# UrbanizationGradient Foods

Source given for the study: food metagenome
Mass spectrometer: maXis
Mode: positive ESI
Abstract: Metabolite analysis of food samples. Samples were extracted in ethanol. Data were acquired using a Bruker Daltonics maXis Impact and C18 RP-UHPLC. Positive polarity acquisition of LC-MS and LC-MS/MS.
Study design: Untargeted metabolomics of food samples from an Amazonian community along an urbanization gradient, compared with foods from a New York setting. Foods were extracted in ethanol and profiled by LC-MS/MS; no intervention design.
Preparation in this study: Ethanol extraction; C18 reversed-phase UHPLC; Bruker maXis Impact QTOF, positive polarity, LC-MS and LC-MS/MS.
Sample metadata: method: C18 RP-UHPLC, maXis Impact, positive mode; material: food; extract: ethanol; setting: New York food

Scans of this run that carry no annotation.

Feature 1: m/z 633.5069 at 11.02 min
m/z 123.0426; rel 2
m/z 319.2255; rel 3
m/z 321.2427; rel 4
m/z 375.2482; rel 2
m/z 631.4049; rel 3
m/z 631.4897; rel 43
m/z 633.5056; rel 100

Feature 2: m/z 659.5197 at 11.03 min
m/z 319.2261; rel 6
m/z 321.2385; rel 6
m/z 657.5070; rel 53
m/z 659.5222; rel 100

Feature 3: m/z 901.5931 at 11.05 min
m/z 417.2567; rel 3
m/z 533.3253; rel 3
m/z 537.2523; rel 3
m/z 625.2595; rel 7
m/z 707.4602; rel 4
m/z 765.4865; rel 5
m/z 897.7336; rel 4
m/z 898.7461; rel 4
m/z 899.1238; rel 4
m/z 901.5972; rel 100

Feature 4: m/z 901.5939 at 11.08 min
m/z 625.2646; rel 4
m/z 897.7534; rel 10
m/z 901.5974; rel 100

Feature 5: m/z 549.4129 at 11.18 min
m/z 155.1444; rel 6
m/z 299.2187; rel 7
m/z 321.2052; rel 4
m/z 327.2531; rel 13
m/z 355.2861; rel 9
m/z 383.3161; rel 7
m/z 411.3482; rel 17
m/z 433.3379; rel 6
m/z 547.4398; rel 4
m/z 549.4114; rel 100

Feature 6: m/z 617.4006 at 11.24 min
m/z 393.9686; rel 10
m/z 439.3777; rel 10
m/z 440.3824; rel 5
m/z 455.9847; rel 8
m/z 477.9868; rel 17
m/z 540.0044; rel 39
m/z 549.4134; rel 100
m/z 550.4141; rel 32
m/z 551.4246; rel 9
m/z 558.0242; rel 10

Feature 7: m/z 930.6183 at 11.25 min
m/z 87.0472; rel 3
m/z 200.1241; rel 5
m/z 203.1274; rel 5
m/z 533.3260; rel 4
m/z 928.6348; rel 3
m/z 930.6193; rel 100

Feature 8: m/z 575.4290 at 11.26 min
m/z 99.0826; rel 4
m/z 271.1884; rel 15
m/z 272.1942; rel 5
m/z 293.1743; rel 9
m/z 299.2220; rel 6
m/z 409.3292; rel 4
m/z 437.3623; rel 15
m/z 465.3941; rel 9
m/z 573.4223; rel 4
m/z 575.4279; rel 100

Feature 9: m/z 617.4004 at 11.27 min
m/z 271.1844; rel 11
m/z 415.9674; rel 16
m/z 439.3785; rel 14
m/z 475.9941; rel 13
m/z 477.9917; rel 23
m/z 540.0044; rel 49
m/z 549.4131; rel 100
m/z 550.4159; rel 40
m/z 551.4210; rel 16
m/z 558.0216; rel 13

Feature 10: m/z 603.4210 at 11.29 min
m/z 127.1134; rel 5
m/z 535.4332; rel 100
m/z 536.4395; rel 30
m/z 537.4382; rel 7
m/z 549.4130; rel 12
m/z 601.4480; rel 27

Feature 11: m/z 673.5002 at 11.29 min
m/z 319.2257; rel 17
m/z 321.2440; rel 9
m/z 355.2867; rel 17
m/z 447.3158; rel 8
m/z 535.4346; rel 57
m/z 536.4375; rel 12
m/z 549.4146; rel 12
m/z 585.4492; rel 15
m/z 586.4559; rel 8
m/z 673.5018; rel 100

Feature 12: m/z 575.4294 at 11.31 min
m/z 95.0875; rel 5
m/z 265.2505; rel 5
m/z 271.1890; rel 21
m/z 272.1962; rel 4
m/z 293.1737; rel 12
m/z 409.3317; rel 6
m/z 465.3956; rel 16
m/z 466.3974; rel 5
m/z 487.3769; rel 5
m/z 575.4272; rel 100

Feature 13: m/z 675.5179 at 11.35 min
m/z 319.2226; rel 7
m/z 355.2804; rel 7
m/z 419.2776; rel 7
m/z 561.4474; rel 7
m/z 585.4496; rel 7
m/z 587.4678; rel 6
m/z 672.6239; rel 15
m/z 673.5015; rel 53
m/z 673.6357; rel 6
m/z 675.5187; rel 100

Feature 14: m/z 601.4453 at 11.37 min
m/z 297.2064; rel 6
m/z 299.2264; rel 8
m/z 319.2010; rel 6
m/z 321.2029; rel 6
m/z 409.3282; rel 5
m/z 491.4126; rel 18
m/z 513.3961; rel 6
m/z 535.4317; rel 70
m/z 536.4362; rel 23
m/z 601.4430; rel 100

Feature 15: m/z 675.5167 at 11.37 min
m/z 291.1932; rel 6
m/z 319.2226; rel 6
m/z 321.2426; rel 6
m/z 383.3147; rel 6
m/z 447.3062; rel 6
m/z 535.4332; rel 9
m/z 587.4683; rel 6
m/z 673.5036; rel 59
m/z 673.6284; rel 6
m/z 675.5158; rel 100

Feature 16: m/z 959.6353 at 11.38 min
m/z 417.2505; rel 3
m/z 475.3013; rel 3
m/z 533.3495; rel 3
m/z 561.4495; rel 4
m/z 707.4495; rel 4
m/z 959.6379; rel 100

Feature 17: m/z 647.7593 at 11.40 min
m/z 264.2685; rel 24
m/z 265.2758; rel 5
m/z 282.2822; rel 8
m/z 475.2867; rel 5
m/z 533.3311; rel 6
m/z 587.4656; rel 12
m/z 591.3686; rel 5
m/z 632.4246; rel 7
m/z 632.7562; rel 6
m/z 647.7603; rel 100

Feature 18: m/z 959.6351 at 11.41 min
m/z 475.2942; rel 4
m/z 561.4352; rel 4
m/z 591.3707; rel 4
m/z 765.4766; rel 4
m/z 959.6387; rel 100

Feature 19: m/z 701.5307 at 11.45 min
m/z 319.2256; rel 6
m/z 384.3202; rel 6
m/z 445.2892; rel 7
m/z 446.2906; rel 5
m/z 562.4489; rel 11
m/z 563.4254; rel 12
m/z 613.4946; rel 6
m/z 699.5200; rel 60
m/z 701.5294; rel 100

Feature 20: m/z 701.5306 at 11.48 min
m/z 80.9485; rel 6
m/z 317.2053; rel 4
m/z 319.2246; rel 9
m/z 445.2948; rel 7
m/z 563.4341; rel 5
m/z 613.4830; rel 5
m/z 639.4944; rel 7
m/z 640.5043; rel 5
m/z 699.5200; rel 30
m/z 701.5317; rel 100

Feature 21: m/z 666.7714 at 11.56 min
m/z 417.2470; rel 7
m/z 423.7736; rel 5
m/z 475.2872; rel 6
m/z 651.7731; rel 10
m/z 652.0978; rel 6
m/z 666.7664; rel 100

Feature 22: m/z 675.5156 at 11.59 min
m/z 293.2100; rel 12
m/z 294.2097; rel 4
m/z 321.2415; rel 10
m/z 383.3185; rel 5
m/z 419.2765; rel 7
m/z 447.3080; rel 4
m/z 587.4641; rel 10
m/z 588.4740; rel 3
m/z 673.5222; rel 4
m/z 675.5173; rel 100

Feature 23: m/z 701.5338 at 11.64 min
m/z 121.1021; rel 3
m/z 293.2111; rel 15
m/z 294.2167; rel 3
m/z 317.2068; rel 6
m/z 419.2760; rel 12
m/z 613.4818; rel 10
m/z 615.4814; rel 3
m/z 639.4971; rel 4
m/z 699.5190; rel 13
m/z 701.5320; rel 100

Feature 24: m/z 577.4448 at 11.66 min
m/z 211.2050; rel 5
m/z 327.2545; rel 8
m/z 349.2354; rel 6
m/z 355.2863; rel 6
m/z 383.3158; rel 12
m/z 384.3200; rel 5
m/z 405.2984; rel 7
m/z 411.3517; rel 10
m/z 439.3777; rel 9
m/z 577.4424; rel 100

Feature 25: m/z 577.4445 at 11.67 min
m/z 127.1137; rel 9
m/z 327.2538; rel 10
m/z 349.2401; rel 5
m/z 355.2846; rel 7
m/z 377.2647; rel 4
m/z 383.3194; rel 8
m/z 411.3481; rel 13
m/z 433.3257; rel 4
m/z 439.3794; rel 9
m/z 577.4434; rel 100

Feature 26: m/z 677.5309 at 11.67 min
m/z 293.2109; rel 10
m/z 321.2403; rel 13
m/z 383.3163; rel 7
m/z 421.2978; rel 4
m/z 447.3083; rel 6
m/z 549.4536; rel 5
m/z 587.4601; rel 7
m/z 589.4813; rel 4
m/z 675.5171; rel 100
m/z 677.5298; rel 73

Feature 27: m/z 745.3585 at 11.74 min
m/z 184.0732; rel 10
m/z 299.2254; rel 8
m/z 439.3773; rel 4
m/z 489.3994; rel 4
m/z 577.4432; rel 100
m/z 578.4449; rel 49
m/z 579.4609; rel 4
m/z 603.4570; rel 5
m/z 685.4248; rel 6
m/z 686.4517; rel 4

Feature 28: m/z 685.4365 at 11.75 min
m/z 685.3129; rel 1
m/z 685.4364; rel 100

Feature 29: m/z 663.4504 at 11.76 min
m/z 439.2047; rel 30
m/z 495.2654; rel 100
m/z 496.2684; rel 37
m/z 551.3278; rel 60
m/z 552.3318; rel 27
m/z 577.4465; rel 44
m/z 578.4512; rel 17
m/z 607.3899; rel 34
m/z 608.3912; rel 18
m/z 663.4595; rel 23

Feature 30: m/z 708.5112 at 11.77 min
m/z 439.2031; rel 17
m/z 495.2671; rel 76
m/z 496.2775; rel 24
m/z 551.3272; rel 86
m/z 552.3305; rel 42
m/z 577.4470; rel 40
m/z 607.3914; rel 100
m/z 608.3932; rel 60
m/z 663.4565; rel 92
m/z 664.4546; rel 31

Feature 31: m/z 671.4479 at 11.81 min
m/z 299.2202; rel 11
m/z 409.3396; rel 5
m/z 493.4189; rel 4
m/z 515.3999; rel 5
m/z 603.4596; rel 100
m/z 604.4644; rel 32
m/z 605.4613; rel 8
m/z 668.5623; rel 3
m/z 669.4299; rel 4

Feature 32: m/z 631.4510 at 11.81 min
m/z 80.9486; rel 4
m/z 90.9789; rel 14
m/z 563.4652; rel 100
m/z 564.4669; rel 46
m/z 565.4755; rel 7
m/z 577.4466; rel 8
m/z 629.4755; rel 20
m/z 631.4493; rel 4

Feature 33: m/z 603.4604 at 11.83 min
m/z 155.1437; rel 3
m/z 299.2218; rel 13
m/z 321.2051; rel 8
m/z 409.3319; rel 8
m/z 410.3367; rel 4
m/z 431.3167; rel 5
m/z 493.4255; rel 12
m/z 494.4275; rel 4
m/z 515.4067; rel 5
m/z 603.4592; rel 100

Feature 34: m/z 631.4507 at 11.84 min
m/z 90.9789; rel 4
m/z 563.4653; rel 100
m/z 564.4668; rel 34
m/z 565.4628; rel 6
m/z 629.4750; rel 24

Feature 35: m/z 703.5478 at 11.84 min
m/z 319.2245; rel 12
m/z 321.2477; rel 6
m/z 445.2926; rel 6
m/z 447.3064; rel 9
m/z 563.4631; rel 6
m/z 564.4673; rel 25
m/z 565.4689; rel 8
m/z 615.4979; rel 7
m/z 701.5327; rel 74
m/z 703.5446; rel 100

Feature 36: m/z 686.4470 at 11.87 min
m/z 563.4597; rel 7
m/z 564.4654; rel 3
m/z 603.4590; rel 3
m/z 629.4809; rel 3
m/z 670.7797; rel 4
m/z 683.4412; rel 4
m/z 686.4453; rel 100

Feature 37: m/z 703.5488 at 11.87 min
m/z 293.2105; rel 6
m/z 319.2271; rel 5
m/z 321.2411; rel 7
m/z 447.3096; rel 5
m/z 563.4649; rel 6
m/z 564.4691; rel 6
m/z 613.4798; rel 5
m/z 701.4292; rel 5
m/z 701.5300; rel 65
m/z 703.5484; rel 100

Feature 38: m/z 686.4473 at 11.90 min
m/z 563.4679; rel 4
m/z 615.4976; rel 24
m/z 616.4945; rel 11
m/z 629.4721; rel 4
m/z 630.4777; rel 3
m/z 670.7684; rel 3
m/z 671.1207; rel 3
m/z 683.4503; rel 4
m/z 684.4451; rel 5
m/z 686.4461; rel 100

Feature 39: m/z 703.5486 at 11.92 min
m/z 319.2271; rel 5
m/z 321.2435; rel 8
m/z 383.3194; rel 3
m/z 447.3105; rel 7
m/z 613.4796; rel 3
m/z 615.4921; rel 8
m/z 616.5025; rel 3
m/z 701.4398; rel 3
m/z 701.5334; rel 32
m/z 703.5507; rel 100

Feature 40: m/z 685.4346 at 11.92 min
m/z 90.9772; rel 6
m/z 615.4940; rel 100
m/z 616.4992; rel 40
m/z 617.5042; rel 9
m/z 629.4691; rel 4
m/z 683.4166; rel 4
m/z 685.4351; rel 73

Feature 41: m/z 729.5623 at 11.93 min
m/z 321.2441; rel 10
m/z 563.4572; rel 7
m/z 589.4811; rel 7
m/z 590.4848; rel 19
m/z 641.5107; rel 7
m/z 685.4343; rel 51
m/z 686.4394; rel 26
m/z 687.4462; rel 7
m/z 727.5465; rel 35
m/z 729.5627; rel 100

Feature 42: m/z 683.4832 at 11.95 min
m/z 90.9779; rel 4
m/z 615.4948; rel 100
m/z 616.5007; rel 47
m/z 617.5074; rel 6

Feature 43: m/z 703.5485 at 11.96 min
m/z 319.2213; rel 13
m/z 321.2412; rel 14
m/z 383.3256; rel 12
m/z 445.2947; rel 9
m/z 563.4651; rel 9
m/z 564.4583; rel 15
m/z 565.4755; rel 8
m/z 616.4958; rel 8
m/z 701.5326; rel 76
m/z 703.5467; rel 100

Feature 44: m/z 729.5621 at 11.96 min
m/z 319.2229; rel 10
m/z 321.2434; rel 8
m/z 447.3134; rel 6
m/z 563.4673; rel 27
m/z 564.4650; rel 7
m/z 685.4321; rel 36
m/z 686.4365; rel 25
m/z 727.5515; rel 34
m/z 727.9760; rel 7
m/z 729.5656; rel 100

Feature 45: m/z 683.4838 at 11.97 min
m/z 90.9782; rel 3
m/z 615.4964; rel 100
m/z 616.4999; rel 46
m/z 617.4972; rel 8

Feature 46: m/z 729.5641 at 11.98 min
m/z 563.4641; rel 37
m/z 564.4666; rel 9
m/z 591.4581; rel 9
m/z 641.5002; rel 11
m/z 685.4344; rel 45
m/z 686.4406; rel 23
m/z 705.4642; rel 8
m/z 727.4746; rel 8
m/z 727.5444; rel 38
m/z 729.5629; rel 100

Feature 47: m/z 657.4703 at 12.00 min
m/z 305.2468; rel 5
m/z 355.2792; rel 5
m/z 589.4802; rel 100
m/z 590.4801; rel 47
m/z 591.4633; rel 18
m/z 592.4670; rel 7
m/z 655.4911; rel 51

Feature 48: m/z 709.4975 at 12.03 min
m/z 641.5104; rel 100
m/z 642.5154; rel 43
m/z 643.5226; rel 11
m/z 690.4690; rel 5
m/z 690.8055; rel 4
m/z 705.4620; rel 4
m/z 705.8032; rel 36
m/z 706.1343; rel 48
m/z 706.4630; rel 32
m/z 706.7971; rel 9

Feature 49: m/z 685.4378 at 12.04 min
m/z 615.4962; rel 100
m/z 616.4971; rel 54
m/z 617.4825; rel 14
m/z 618.4903; rel 6
m/z 682.5093; rel 6
m/z 683.4322; rel 7
m/z 685.4360; rel 74

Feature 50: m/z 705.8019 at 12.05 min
m/z 293.2050; rel 6
m/z 321.2411; rel 10
m/z 423.2668; rel 4
m/z 481.3054; rel 5
m/z 641.5100; rel 28
m/z 642.5051; rel 9
m/z 690.1282; rel 6
m/z 702.5345; rel 5
m/z 703.5464; rel 50
m/z 705.7975; rel 100

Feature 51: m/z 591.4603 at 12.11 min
m/z 313.2414; rel 6
m/z 481.4325; rel 11
m/z 482.4306; rel 5
m/z 588.4127; rel 5
m/z 588.5432; rel 15
m/z 589.3594; rel 8
m/z 589.4420; rel 12
m/z 589.5323; rel 5
m/z 591.4588; rel 100

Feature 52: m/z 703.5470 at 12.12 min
m/z 293.2092; rel 5
m/z 321.2401; rel 12
m/z 447.3101; rel 7
m/z 448.3110; rel 3
m/z 587.4648; rel 4
m/z 615.4978; rel 4
m/z 616.5078; rel 4
m/z 641.5073; rel 5
m/z 690.7929; rel 4
m/z 703.5491; rel 100

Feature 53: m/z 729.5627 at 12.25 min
m/z 321.2383; rel 7
m/z 447.2946; rel 5
m/z 661.5356; rel 11
m/z 685.4351; rel 16
m/z 686.4402; rel 14
m/z 687.4434; rel 5
m/z 725.8150; rel 5
m/z 726.1458; rel 5
m/z 727.4645; rel 5
m/z 729.5636; rel 100

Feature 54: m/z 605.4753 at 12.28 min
m/z 155.1452; rel 6
m/z 327.2542; rel 4
m/z 355.2846; rel 6
m/z 383.3134; rel 8
m/z 411.3486; rel 16
m/z 412.3510; rel 5
m/z 439.3775; rel 11
m/z 461.3659; rel 5
m/z 603.4471; rel 4
m/z 605.4739; rel 100

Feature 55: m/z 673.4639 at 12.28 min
m/z 355.2791; rel 6
m/z 377.2561; rel 7
m/z 411.3441; rel 9
m/z 433.3292; rel 7
m/z 439.3740; rel 5
m/z 603.4951; rel 12
m/z 604.4897; rel 5
m/z 605.4747; rel 100
m/z 606.4785; rel 40
m/z 607.4826; rel 11

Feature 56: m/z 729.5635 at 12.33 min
m/z 319.2258; rel 13
m/z 321.2400; rel 18
m/z 411.3492; rel 8
m/z 605.4791; rel 20
m/z 641.5056; rel 8
m/z 685.4362; rel 20
m/z 686.4384; rel 10
m/z 725.8177; rel 9
m/z 726.1444; rel 8
m/z 729.5643; rel 100

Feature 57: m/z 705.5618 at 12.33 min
m/z 321.2405; rel 13
m/z 324.2559; rel 5
m/z 427.3375; rel 6
m/z 447.3133; rel 7
m/z 617.5120; rel 7
m/z 618.5088; rel 6
m/z 703.4779; rel 10
m/z 703.5505; rel 72
m/z 705.5627; rel 100

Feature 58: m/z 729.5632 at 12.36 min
m/z 319.2249; rel 13
m/z 321.2428; rel 8
m/z 605.4754; rel 12
m/z 661.5389; rel 13
m/z 685.4332; rel 28
m/z 686.4393; rel 13
m/z 725.8184; rel 12
m/z 726.1505; rel 13
m/z 727.4612; rel 14
m/z 729.5640; rel 100

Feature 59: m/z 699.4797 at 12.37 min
m/z 293.2098; rel 5
m/z 327.2488; rel 8
m/z 349.2352; rel 6
m/z 437.3642; rel 7
m/z 493.4258; rel 4
m/z 515.4066; rel 6
m/z 629.4988; rel 7
m/z 631.4891; rel 100
m/z 632.4943; rel 47
m/z 633.4983; rel 9

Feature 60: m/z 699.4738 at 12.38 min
m/z 293.2073; rel 7
m/z 327.2553; rel 4
m/z 349.2405; rel 5
m/z 459.3485; rel 5
m/z 493.4329; rel 6
m/z 631.4901; rel 100
m/z 632.4904; rel 55
m/z 633.4921; rel 8
